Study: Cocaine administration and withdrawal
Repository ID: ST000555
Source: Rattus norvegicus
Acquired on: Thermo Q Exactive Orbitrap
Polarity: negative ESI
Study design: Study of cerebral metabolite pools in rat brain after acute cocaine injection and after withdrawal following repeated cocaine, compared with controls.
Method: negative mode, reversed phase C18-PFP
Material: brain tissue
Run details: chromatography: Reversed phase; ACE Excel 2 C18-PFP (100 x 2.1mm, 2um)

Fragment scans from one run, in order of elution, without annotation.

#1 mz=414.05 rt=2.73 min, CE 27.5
strong (>30%): 338.09 355.06
medium (5-30%): 396.12 397.18
weak (<5%): 282.15 337.43

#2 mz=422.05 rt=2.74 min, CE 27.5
strong (>30%): 405.12
medium (5-30%): 378.00 406.22
weak (<5%): 287.07 334.14

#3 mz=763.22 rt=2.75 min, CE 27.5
strong (>30%): 361.87 520.15 651.48 744.73
medium (5-30%): 242.16 312.28 342.83 359.17 385.20 386.11 400.38 401.12 402.09 438.01 467.32 498.48 587.19 613.00 638.44 649.56 652.45 659.56 673.15 675.08 682.21 685.25 703.22 704.36 718.18 720.10 725.36 740.20 741.60 742.34 745.90 754.36

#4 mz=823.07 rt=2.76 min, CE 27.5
strong (>30%): 400.18 422.15 789.24 806.17
medium (5-30%): 383.16 405.19 805.51
weak (<5%): 495.22 803.96 813.02

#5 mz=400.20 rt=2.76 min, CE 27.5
strong (>30%): 191.99 207.07 383.09
medium (5-30%): 190.04
weak (<5%): 146.01 150.12

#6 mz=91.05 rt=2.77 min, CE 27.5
strong (>30%): 91.05
medium (5-30%): 59.05 70.91 88.97

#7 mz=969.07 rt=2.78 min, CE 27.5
strong (>30%): 586.16 826.31 953.82 954.63
medium (5-30%): 526.21 587.21 588.32 661.75 679.41 738.75 774.21 817.30 858.30 924.94 945.16 946.74 947.46 950.74 951.54 952.39 955.47
weak (<5%): 340.86 425.44 663.54 681.47 725.41 775.28 807.79 810.83 859.03 859.66 866.29 870.22 872.74 937.64 959.12

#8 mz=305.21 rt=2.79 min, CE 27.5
strong (>30%): 260.96
medium (5-30%): 165.08 180.03 218.05 262.10
weak (<5%): 137.08 141.05 167.10 218.98 227.09 254.25 272.01 287.06 288.11

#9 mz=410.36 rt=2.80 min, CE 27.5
strong (>30%): 263.16 281.08 392.21
medium (5-30%): 127.99 219.06 264.11 282.20 366.23 393.17
weak (<5%): 129.11 146.08 155.91 220.12 260.15 347.46 348.33 349.22 364.94 367.20 368.16 379.13 385.82

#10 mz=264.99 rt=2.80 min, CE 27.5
strong (>30%): 160.04 193.00 193.92 223.02 237.13
medium (5-30%): 152.07 171.97 178.00 179.01 189.13 191.07 205.96 221.05 221.90 224.05 231.07 235.18 238.06 247.06 250.09
weak (<5%): 97.94 115.94 161.00 173.07 175.01 192.09 195.02 205.13 207.12 208.00 220.27 224.69 232.14 236.46 251.00 264.98

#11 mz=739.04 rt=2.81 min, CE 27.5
strong (>30%): 708.08 721.07 729.92
medium (5-30%): 515.28 637.05 645.94 699.12 699.90 708.93 710.25 717.01 721.90
weak (<5%): 426.11 514.24 516.27 563.45 573.14 577.43 615.07 619.16 624.29 627.01 630.41 643.92 646.90 665.64 666.45 667.47 668.54 674.75 680.71 711.37 712.71 717.88 719.46 731.19

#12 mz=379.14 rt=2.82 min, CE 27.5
strong (>30%): 217.02
weak (<5%): 218.10 334.06 335.22 361.12
